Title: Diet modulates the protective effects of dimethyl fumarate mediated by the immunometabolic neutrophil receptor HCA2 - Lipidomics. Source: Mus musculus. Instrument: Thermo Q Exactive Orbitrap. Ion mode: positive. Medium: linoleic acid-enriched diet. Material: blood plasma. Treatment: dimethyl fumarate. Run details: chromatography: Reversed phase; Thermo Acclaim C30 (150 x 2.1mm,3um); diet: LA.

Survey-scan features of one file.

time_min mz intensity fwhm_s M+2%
6.60 474.415 3.8e5 8 -
6.60 899.265 3.2e5 46 -
6.60 257.211 3.1e5 10 -
6.60 884.589 2.3e5 57 -
6.60 525.391 2.2e5 10 -
6.60 562.483 2.2e5 14 -
6.60 915.282 2.1e5 29 -
6.60 615.345 2.1e5 10 -
6.63 594.449 3.8e6 14 7
6.63 712.533 1.8e6 10 -
6.63 802.538 8.7e5 30 -
6.63 690.551 6.8e5 10 -
6.63 616.431 6.1e5 14 -
6.63 597.487 5.9e5 12 -
6.63 756.520 4.4e5 10 -
6.63 510.488 4.4e5 10 -
6.63 850.537 2.9e5 33 -
6.63 567.438 2.5e5 14 -
6.63 528.498 2.4e5 10 -
6.63 824.525 2.4e5 14 -
6.63 734.539 2.3e5 10 -
6.63 879.500 2.1e5 14 -
6.63 829.486 2.1e5 13 -
6.67 717.554 3.0e6 12 -
6.67 739.536 6.6e5 12 -
6.67 447.344 5.1e5 24 -
6.67 818.590 4.2e5 12 -
6.70 620.492 1.1e6 10 -
6.70 664.456 3.6e5 12 -
6.70 642.474 3.2e5 10 -
6.70 602.481 3.0e5 10 -
6.70 870.249 2.2e5 39 -
6.74 566.454 2.0e6 19 6
6.74 1261.763 1.0e6 14 26
6.74 1283.745 5.8e5 11 28
6.77 878.569 5.7e6 17 18
6.77 469.329 5.0e5 9 -
6.77 693.527 2.1e5 9 -
6.80 505.386 4.7e5 9 -
6.80 844.606 3.8e5 17 15
